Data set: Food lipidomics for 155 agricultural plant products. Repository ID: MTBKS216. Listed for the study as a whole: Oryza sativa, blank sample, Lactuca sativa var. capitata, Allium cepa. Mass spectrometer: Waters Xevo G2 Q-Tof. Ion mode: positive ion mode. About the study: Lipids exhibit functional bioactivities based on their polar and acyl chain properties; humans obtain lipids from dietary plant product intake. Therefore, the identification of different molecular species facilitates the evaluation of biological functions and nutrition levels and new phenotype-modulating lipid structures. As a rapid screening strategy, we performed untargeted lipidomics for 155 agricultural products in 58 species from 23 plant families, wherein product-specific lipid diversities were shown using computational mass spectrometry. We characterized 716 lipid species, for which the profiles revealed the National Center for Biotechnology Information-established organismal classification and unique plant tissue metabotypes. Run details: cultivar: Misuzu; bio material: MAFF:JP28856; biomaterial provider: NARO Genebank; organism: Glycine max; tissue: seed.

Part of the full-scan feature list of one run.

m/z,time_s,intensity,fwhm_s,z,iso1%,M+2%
213.110,778,9.1e2,4,-,-,-
246.166,778,9.8e2,1,-,-,-
156.079,778,9.8e2,4,-,-,-
171.149,778,9.7e2,9,-,-,-
141.091,778,8.0e2,2,-,-,-
260.149,778,6.8e2,2,-,-,-
241.138,778,6.3e2,2,-,-,-
391.283,779,9.3e2,7,-,-,-
215.128,779,6.5e2,7,-,-,-
200.059,779,6.4e2,2,-,-,-
274.163,779,5.7e2,2,-,-,-
166.957,779,5.6e2,4,-,-,-
262.164,779,1.1e3,2,-,-,-
139.077,779,8.2e2,9,-,-,-
115.074,779,7.0e2,2,-,-,-
211.095,780,8.4e2,6,-,-,-
229.108,780,6.4e2,9,-,-,-
165.096,780,6.3e2,2,-,-,-
213.114,780,1.2e3,4,-,-,-
285.165,780,8.6e2,2,-,-,-
114.090,780,6.9e2,3,-,-,-
134.117,780,6.0e2,4,-,-,-
186.044,780,6.7e2,4,-,-,-
195.104,780,5.6e2,4,-,-,-
123.082,781,1.0e3,5,-,-,-
245.137,781,6.3e2,3,-,-,-
188.958,781,1.9e3,14,-,-,-
190.958,781,1.7e3,18,-,-,-
251.186,781,1.0e3,4,-,-,-
209.117,781,7.8e2,1,-,-,-
269.137,781,7.3e2,3,-,-,-
223.140,781,1.0e3,3,-,-,-
195.111,781,7.5e2,2,-,-,-
179.104,781,7.4e2,2,-,-,-
201.108,781,5.7e2,2,-,-,-
170.129,782,1.9e3,30,-,-,-
171.148,782,1.5e3,3,-,-,-
269.142,782,9.9e2,3,-,-,-
243.122,782,7.1e2,10,-,-,-
185.079,782,6.7e2,2,-,-,-
267.155,782,7.1e2,3,-,-,-
147.982,782,6.1e2,2,-,-,-
228.196,782,1.1e3,3,-,-,-
260.149,782,9.7e2,3,-,-,-
241.144,782,8.1e2,3,-,-,-
129.098,782,7.8e2,2,-,-,-
229.103,782,7.8e2,2,-,-,-
140.003,782,7.4e2,2,-,-,-
285.170,782,6.6e2,1,-,-,-
257.139,782,6.6e2,4,-,-,-
139.074,782,5.9e2,3,-,-,-
225.112,783,9.3e2,17,-,-,-
181.124,783,8.8e2,1,-,-,-
272.150,783,1.1e3,3,-,-,-
167.108,783,7.7e2,3,-,-,-
213.117,783,1.0e3,2,-,-,-
157.086,783,1.0e3,12,-,-,-
139.071,784,6.1e2,1,-,-,-
309.172,784,5.6e2,2,-,-,-
105.953,784,1.1e3,2,-,-,-
197.119,784,8.2e2,10,-,-,-
211.091,784,7.3e2,4,-,-,-
156.078,784,7.2e2,4,-,-,-
195.102,784,6.5e2,3,-,-,-
193.138,784,6.0e2,5,-,-,-
228.200,784,9.9e2,3,-,-,-
255.162,784,7.2e2,3,-,-,-
195.123,784,6.5e2,2,-,-,-
188.959,785,1.3e3,8,-,-,-
153.091,785,9.3e2,7,-,-,-
157.084,785,9.4e2,3,-,-,-
244.154,785,8.9e2,7,-,-,-
255.121,785,7.1e2,2,-,-,-
129.108,785,7.0e2,3,-,-,-
253.143,785,8.0e2,7,-,-,-
186.042,785,7.4e2,3,-,-,-
288.181,785,7.3e2,2,-,-,-
285.167,785,5.7e2,2,-,-,-
187.098,785,5.7e2,4,-,-,-
185.118,786,1.3e3,4,-,-,-
229.143,786,1.1e3,13,-,-,-
195.122,786,9.1e2,1,-,-,-
243.119,786,8.3e2,1,-,-,-
311.151,786,6.7e2,2,-,-,-
215.129,786,6.2e2,3,-,-,-
228.195,786,1.2e3,1,-,-,-
209.118,786,9.3e2,5,-,-,-
188.957,786,1.8e3,2,-,-,-
167.107,786,1.0e3,16,-,-,-
260.152,786,8.5e2,3,-,-,-
169.125,786,5.6e2,4,-,-,-
239.127,786,1.0e3,2,-,-,-
171.152,787,8.5e2,4,-,-,-
153.087,787,7.6e2,1,-,-,-
253.175,787,9.6e2,1,-,-,-
246.172,787,7.9e2,9,-,-,-
134.118,787,7.6e2,3,-,-,-
267.158,787,9.0e2,2,-,-,-
119.091,787,7.4e2,3,-,-,-
262.167,788,1.1e3,1,-,-,-
167.070,788,6.7e2,2,-,-,-
346.221,788,6.6e2,1,-,-,-
165.090,788,7.6e2,2,-,-,-
211.097,788,7.0e2,4,-,-,-
269.137,788,6.5e2,6,-,-,-
155.107,788,1.2e3,7,-,-,-
201.112,788,9.2e2,15,-,-,-
318.196,788,5.7e2,2,-,-,-
288.179,788,7.2e2,7,-,-,-
151.101,788,6.7e2,2,-,-,-
391.280,789,5.8e2,4,-,-,-
225.115,789,1.0e3,11,-,-,-
153.090,789,9.0e2,5,-,-,-
267.121,789,7.5e2,5,-,-,-
253.148,789,7.3e2,6,-,-,-
185.082,789,6.9e2,13,-,-,-
141.096,789,6.2e2,3,-,-,-
279.161,789,6.0e2,3,-,-,-
251.183,790,1.1e3,4,-,-,-
185.123,790,6.9e2,5,-,-,-
239.161,791,7.5e2,3,-,-,-
318.196,791,6.6e2,2,-,-,-
197.122,791,6.9e2,2,-,-,-
129.092,791,6.3e2,1,-,-,-
165.093,791,5.8e2,8,-,-,-
193.122,791,8.9e2,4,-,-,-
195.125,792,7.5e2,6,-,-,-
269.171,792,6.9e2,3,-,-,-
241.143,792,6.2e2,6,-,-,-
283.154,792,5.9e2,3,-,-,-
115.077,792,6.7e2,6,-,-,-
119.092,792,6.0e2,4,-,-,-
171.150,793,1.2e3,16,-,-,-
262.164,793,7.5e2,10,-,-,-
251.128,793,7.7e2,7,-,-,-
288.185,794,7.0e2,5,-,-,-
201.116,794,6.6e2,4,-,-,-
245.141,795,7.4e2,5,-,-,-
244.159,795,7.0e2,6,-,-,-
171.102,795,9.9e2,8,-,-,-
269.138,795,7.9e2,4,-,-,-
260.147,795,1.5e3,3,-,-,-
391.284,795,9.8e2,4,-,-,-
230.143,795,7.8e2,4,-,-,-
145.985,795,7.7e2,11,-,-,-
193.148,795,6.6e2,4,-,-,-
123.084,796,8.9e2,3,-,-,-
179.105,796,7.0e2,10,-,-,-
211.096,797,8.9e2,6,-,-,-
241.140,797,7.4e2,7,-,-,-
239.127,797,7.0e2,12,-,-,-
243.123,797,6.1e2,5,-,-,-
147.934,797,1.8e3,7,-,-,-
229.145,797,1.3e3,2,-,-,-
318.192,797,6.7e2,4,-,-,-
118.071,797,6.4e2,3,-,-,-
244.155,797,8.8e2,6,-,-,-
283.160,797,8.2e2,2,-,-,-
253.142,797,7.4e2,12,-,-,-
271.156,798,8.0e2,10,-,-,-
253.181,798,7.9e2,6,-,-,-
125.096,798,6.0e2,4,-,-,-
245.138,798,1.1e3,2,-,-,-
269.135,798,9.2e2,3,-,-,-
246.180,798,7.1e2,2,-,-,-
391.290,798,6.2e2,2,-,-,-
229.137,799,1.6e3,3,-,-,-
185.118,799,8.7e2,13,-,-,-
105.955,799,8.5e2,19,-,-,-
276.180,799,6.3e2,3,-,-,-
183.103,799,2.0e3,28,-,-,-
318.185,799,7.2e2,2,-,-,-
193.147,799,5.6e2,4,-,-,-
228.197,800,1.1e3,7,-,-,-
197.118,800,1.1e3,9,-,-,-
195.125,800,9.4e2,5,-,-,-
129.104,800,7.2e2,6,-,-,-
199.097,800,5.8e2,4,-,-,-
139.051,800,8.8e2,8,-,-,-
246.173,800,8.5e2,6,-,-,-
151.112,800,6.4e2,3,-,-,-
225.116,801,7.4e2,5,-,-,-
260.151,801,1.2e3,9,-,-,-
119.094,801,6.1e2,2,-,-,-
304.179,801,6.7e2,2,-,-,-
155.113,801,5.9e2,2,-,-,-
103.956,801,2.0e3,20,-,-,-
209.118,801,1.0e3,3,-,-,-
111.081,802,7.0e2,7,-,-,-
262.162,802,8.7e2,3,-,-,-
269.139,802,8.4e2,5,-,-,-
225.146,802,6.3e2,8,-,-,-
109.068,802,6.1e2,2,-,-,-
227.132,803,2.1e3,2,-,-,-
149.023,803,6.6e2,2,-,-,-
234.135,803,6.5e2,3,-,-,-
179.111,803,9.1e2,3,-,-,-
271.152,803,6.3e2,3,-,-,-
145.987,803,6.1e2,3,-,-,-
253.148,804,9.1e2,3,-,-,-
